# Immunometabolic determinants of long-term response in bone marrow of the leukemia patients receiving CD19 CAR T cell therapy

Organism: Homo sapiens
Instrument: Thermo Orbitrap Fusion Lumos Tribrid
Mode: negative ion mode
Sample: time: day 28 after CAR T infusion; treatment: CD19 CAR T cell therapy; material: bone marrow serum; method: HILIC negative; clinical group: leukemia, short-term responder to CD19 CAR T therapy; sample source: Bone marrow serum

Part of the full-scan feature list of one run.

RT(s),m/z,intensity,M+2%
50,337.2055,7.2e5,-
50,275.0231,3.8e5,-
50,321.2107,3.1e5,-
50,272.1293,2.9e5,-
50,197.0205,1.7e5,-
50,241.0176,1.1e5,-
50,89.0267,1.1e5,-
50,114.9898,6.7e4,-
51,79.9573,8.8e5,-
51,263.0231,5.5e5,-
51,323.1898,5.3e5,-
51,307.0310,5.0e5,-
51,231.0333,2.6e5,-
51,205.9417,2.1e5,-
51,176.9864,1.8e5,-
51,194.9886,1.3e5,-
51,212.0023,1.2e5,-
51,505.3362,7.1e5,-
51,134.8946,6.1e5,-
51,93.0346,5.9e5,-
51,493.3362,4.5e5,-
51,168.9894,4.4e5,-
51,395.2473,4.1e5,-
51,271.9847,3.7e5,-
51,289.0751,3.6e5,-
51,291.9778,3.4e5,-
51,367.0131,2.8e5,-
51,212.9792,2.4e5,-
51,269.0104,2.4e5,-
51,227.0020,1.6e5,-
52,424.1804,3.2e5,-
52,367.2158,2.7e5,-
52,288.0336,2.4e5,-
52,227.1290,6.4e4,-
52,353.2002,5.2e5,-
52,233.0125,2.1e5,-
52,675.5215,1.5e5,-
53,183.0052,1.4e5,-
53,159.8967,1.2e5,-
53,229.8610,1.1e5,-
54,92.0216,4.7e5,-
54,199.8812,4.1e5,-
54,162.9824,3.5e5,-
54,158.9011,3.2e5,-
54,91.9571,3.2e5,-
54,92.9649,2.9e5,-
54,303.0076,2.8e5,-
54,695.3129,2.3e5,-
54,481.2993,2.2e5,-
54,155.9065,1.6e5,-
54,426.1598,1.3e5,-
54,118.9925,1.3e5,-
54,94.9982,1.1e5,-
54,305.0047,9.6e4,-
54,243.0335,8.4e5,-
54,79.9572,8.1e5,-
54,515.1270,7.4e5,21
54,299.0265,6.5e5,-
54,164.0842,5.3e5,-
54,326.0139,4.5e5,-
54,243.0099,2.8e5,-
54,132.9918,2.6e5,-
54,136.8917,2.5e5,-
54,295.0860,2.0e5,-
54,80.9651,1.8e5,-
54,589.1461,1.7e5,-
54,384.9669,1.2e5,-
54,455.0455,1.0e5,-
54,135.8948,9.9e4,-
55,150.0091,9.6e5,-
55,225.0077,7.2e5,-
55,447.0644,7.2e5,20
55,225.0619,7.1e5,-
55,330.0266,6.8e5,-
55,167.0201,6.3e5,-
55,112.9879,4.6e5,-
55,443.2481,4.6e5,-
55,366.1012,4.5e5,-
55,489.1295,4.5e5,-
55,178.8804,2.6e5,-
55,209.0670,2.4e5,-
55,150.9888,8.8e4,-
55,443.1244,5.9e4,-
55,315.1366,8.4e5,-
55,441.1083,8.3e5,20
55,353.2158,4.5e5,-
55,76.9700,2.8e5,-
55,445.3691,2.4e5,-
55,209.0307,2.3e5,-
55,413.0771,2.3e5,-
55,311.0255,2.0e5,-
55,385.0456,1.4e5,-
55,146.9084,1.3e5,-
55,387.0971,1.1e5,-
55,89.0267,9.8e4,-
56,75.9622,7.0e5,-
56,459.1190,5.4e5,-
56,195.0515,5.1e5,-
56,365.0952,5.1e5,-
56,289.0752,4.5e5,-
56,385.0998,3.7e5,-
56,367.0898,3.6e5,-
56,352.2131,3.2e5,-
56,321.0629,3.1e5,-
56,317.0724,2.7e5,-
56,172.9579,2.5e5,-
56,300.0437,2.5e5,-
56,415.1108,2.3e5,-
56,286.9562,2.1e5,-
56,94.0009,2.1e5,-
56,369.1048,2.0e5,-
56,160.9375,1.7e5,-
56,291.9887,1.5e5,-
56,75.9903,1.3e5,-
56,495.2793,5.9e5,-
56,407.3899,5.5e5,-
56,405.3743,5.1e5,-
56,433.0667,4.9e5,-
57,227.0221,1.0e6,-
57,252.0594,7.9e5,-
57,375.3271,6.5e5,-
57,183.0118,5.6e5,-
57,227.9973,3.8e5,-
57,401.3422,3.5e5,-
57,222.1582,2.5e5,-
57,429.3379,4.6e5,-
58,381.3376,9.4e5,-
58,437.4001,7.0e5,-
59,363.2521,9.8e5,-
59,293.2488,9.0e5,-
59,379.3221,7.1e5,-
59,349.2749,4.7e5,-
59,372.2758,4.5e5,-
59,377.2002,4.4e5,-
59,323.1691,4.2e5,-
59,381.1742,3.1e5,-
59,393.3376,1.0e6,-
59,633.5113,9.9e5,-
59,405.3375,7.8e5,-
59,451.2014,6.8e5,-
59,383.3168,5.5e5,-
59,251.0964,4.4e5,-
60,535.4738,1.1e6,-
60,178.2982,1.0e6,-
60,537.4894,9.8e5,-
60,351.2908,9.7e5,-
60,563.5040,9.4e5,-
60,465.3955,9.1e5,-
60,391.3219,5.4e5,-
60,188.0024,5.0e5,-
60,118.9269,3.3e5,-
60,351.1849,2.9e5,-
60,187.0026,2.4e5,-
60,555.4642,1.0e6,-
60,283.2279,4.2e5,-
60,283.0797,3.7e5,-
61,341.3062,1.1e6,-
61,497.3853,5.2e5,-
61,149.0096,4.9e5,-
61,389.3427,4.6e5,-
61,319.2292,7.4e5,-
61,481.3902,6.2e5,-
61,255.1968,5.0e5,-
61,156.9447,5.0e5,-
61,114.9341,4.9e5,-
61,183.1390,4.1e5,-
61,241.0983,2.7e5,-
61,151.0400,2.7e5,-
62,169.1234,1.0e6,-
62,429.2859,8.1e5,-
62,378.0842,6.8e5,-
62,469.3538,6.7e5,-
62,99.9258,6.1e5,-
62,455.3745,6.1e5,-
62,477.3588,5.8e5,-
62,158.0611,5.3e5,-
62,401.3427,3.6e5,-
62,195.0448,3.3e5,-
62,160.9375,2.7e5,-
62,243.0334,2.6e5,-
62,91.0221,2.2e5,-
62,241.1447,2.1e5,-
62,533.3853,1.1e6,-
62,411.3124,8.8e5,-
62,185.1183,7.5e5,-
62,407.2809,7.4e5,-
62,487.3432,7.4e5,-
62,423.3123,7.2e5,-
62,475.3433,6.3e5,-
62,609.4743,6.0e5,-
62,563.4320,5.9e5,-
62,379.2853,4.7e5,-
62,369.3009,4.3e5,-
62,143.1077,4.0e5,-
62,167.1078,3.3e5,-
62,191.0198,1.9e5,-
63,239.1654,9.4e5,-
63,441.3590,8.7e5,-
63,453.3225,8.3e5,-
63,267.1965,7.2e5,-
63,505.3539,6.8e5,-
63,213.1496,6.7e5,-
63,309.2074,6.3e5,-
63,235.1215,5.2e5,-
63,352.2131,5.1e5,-
63,257.2122,4.6e5,-
63,325.2389,4.2e5,-
63,211.1339,4.0e5,-
63,239.1289,3.6e5,-
63,199.1341,3.5e5,-
64,364.1028,7.5e5,-
64,299.1417,2.6e5,-
64,329.1758,2.2e5,-
64,424.1242,9.3e5,-
64,202.0423,6.1e5,-
64,297.1469,1.3e5,-
65,265.0749,8.4e4,-
65,297.0470,8.2e4,-
65,178.8805,5.4e5,-
65,180.8787,2.5e5,-
65,787.5980,1.1e5,-
65,130.0873,5.9e4,-
66,761.5822,5.5e5,-
66,158.9010,4.7e5,-
66,759.5668,4.4e5,-
66,146.9084,3.7e5,-
66,199.8812,3.1e5,-
66,155.9065,2.1e5,-
66,159.8967,1.7e5,-
66,148.9066,1.6e5,-
66,374.2450,9.8e4,-
66,171.0775,9.3e4,-
66,309.2072,3.5e5,-
66,733.5514,1.8e5,-
66,286.9561,1.1e5,-
66,353.0384,8.7e4,-
67,151.0707,7.6e4,-
68,154.0986,2.6e5,-
68,790.5614,6.5e4,-
68,131.0713,5.9e4,-
69,341.9661,3.2e5,-
70,151.0531,7.5e4,-
71,604.3619,3.3e5,-
71,626.3478,2.9e5,-
71,408.0486,2.1e5,-
71,98.9391,1.4e5,-
71,172.9914,1.1e5,-
71,259.9992,1.1e5,-
71,375.2026,9.5e4,-
71,271.9631,9.2e4,-
71,102.9320,8.6e4,-
71,474.9647,8.3e4,-
71,267.1237,9.0e5,-
71,132.9234,6.5e5,-
71,101.9337,3.5e5,-
71,568.3626,3.2e5,-
71,167.0349,2.9e5,-
71,131.9443,2.3e5,-
71,116.9208,1.5e5,-
71,385.2386,1.4e5,-
71,142.9442,1.2e5,-
71,566.3835,1.0e5,-
71,128.9497,9.1e4,-
71,133.9236,8.1e4,-
71,223.0823,6.6e4,-
72,187.1340,1.1e6,-
72,506.3254,9.4e5,-
72,504.3101,9.2e5,-
72,242.1763,8.3e5,-
72,107.0376,6.9e5,-
72,241.0870,6.8e5,-
72,400.0796,5.9e5,-
72,296.0711,5.4e5,-
72,451.3069,4.8e5,-
72,528.3101,4.2e5,39
72,298.0150,3.7e5,-
72,289.9991,3.4e5,-
72,507.2240,2.9e5,-
72,213.0339,2.8e5,-
72,538.3520,2.6e5,-
72,421.2239,2.3e5,-
72,258.0441,2.3e5,-
72,192.9813,2.3e5,-
72,464.3150,2.2e5,-
72,331.1916,2.1e5,-
72,288.0088,2.0e5,-
72,402.0766,1.8e5,-
72,526.2943,1.7e5,-
72,263.9399,1.5e5,-
72,287.2228,1.3e5,-
72,224.5636,1.2e5,-
72,253.1348,1.2e5,-
72,209.1183,1.0e5,-
72,365.1062,1.0e5,-
72,172.9579,1.0e5,-
72,558.3317,9.8e4,-
72,142.0203,9.2e4,-
72,134.0247,8.8e4,-
72,353.2336,8.6e4,-
72,196.9944,7.5e4,-
72,201.1133,7.4e4,-
72,329.2336,7.0e4,-
72,232.0088,6.9e4,-
72,524.2786,3.8e5,-
72,500.2789,3.5e5,-
72,212.0499,3.4e5,-
72,557.3214,3.4e5,-
72,217.0423,3.1e5,-
72,248.0801,2.8e5,-
72,478.2942,2.6e5,-
72,284.2232,2.3e5,-
72,427.0988,1.7e5,-
72,256.0762,1.5e5,-
72,380.0978,1.5e5,-
72,585.3526,1.2e5,-
72,509.2894,1.2e5,-
72,211.0589,1.0e5,-
72,117.0193,7.8e4,-
73,112.0153,4.3e5,-
73,415.3223,2.1e5,-
73,231.0163,1.6e5,-
73,193.1234,1.2e5,-
73,263.9498,1.1e5,-
73,365.2466,1.1e5,-
73,166.0146,1.0e5,-
73,136.9912,9.7e4,-
73,194.9886,9.7e4,-
73,129.0613,9.1e4,-
73,171.0663,8.7e4,-
73,154.0371,7.6e4,-
73,169.0176,7.6e4,-
73,339.2906,6.7e4,-
73,164.0353,7.0e5,-
73,179.0381,4.5e5,-
73,82.9541,2.9e5,-
73,169.1234,2.8e5,-
73,300.2627,1.9e5,-
73,166.0510,1.8e5,-
73,227.1653,1.6e5,-
73,175.0248,1.0e5,-
73,393.2780,9.4e4,-
73,283.2282,8.7e4,-
73,226.1449,8.2e4,-
73,425.2007,7.6e4,-
73,220.1469,7.1e4,-
74,285.2436,3.6e5,-
74,266.0177,2.9e5,-
74,235.1214,2.9e5,-
74,205.0506,2.0e5,-
74,160.9114,1.4e5,-
74,118.9328,7.1e4,-
75,207.0662,2.3e5,-
75,197.1547,1.5e5,-
75,257.2393,1.4e5,-
75,370.1775,1.3e5,-
75,313.1747,1.0e5,-
75,76.9700,8.7e4,-
75,353.2160,8.5e4,-
75,229.0578,8.2e4,-
75,309.2072,3.1e5,-
75,377.2004,3.1e5,-
75,169.0870,1.1e5,-
75,255.2403,9.8e4,-
75,149.0483,8.5e4,-
75,186.1136,8.2e4,-
75,473.2846,6.7e4,-
75,345.2435,6.5e4,-
76,269.2486,3.9e5,-
76,195.0411,2.8e5,-
76,561.4879,2.3e5,-
76,260.0234,2.0e5,-
76,311.2957,1.9e5,-
76,235.9717,1.8e5,-
76,237.9697,1.3e5,-
76,93.0346,1.1e5,-
76,135.8948,7.9e4,-
76,316.0374,7.5e4,-
76,99.0088,6.2e4,-
76,254.0605,9.4e5,-
76,559.4727,9.2e5,-
76,298.0867,8.1e5,-
76,296.0711,5.3e5,-
76,167.1077,1.9e5,-
76,279.1968,1.2e5,-
76,292.1919,1.2e5,-
76,341.2696,8.0e4,-
77,411.3483,4.6e5,-
77,289.9924,4.0e5,-
77,179.0714,4.0e5,-
77,195.1390,3.7e5,-
77,531.4419,3.7e5,-
77,341.1966,2.7e5,-
77,505.4261,1.8e5,-
77,533.4573,1.6e5,-
77,126.9050,1.5e5,-
77,620.4547,1.2e5,-
77,162.9824,1.2e5,-
77,143.1077,1.1e5,-
77,127.0149,1.0e5,-
77,96.9601,9.8e4,-
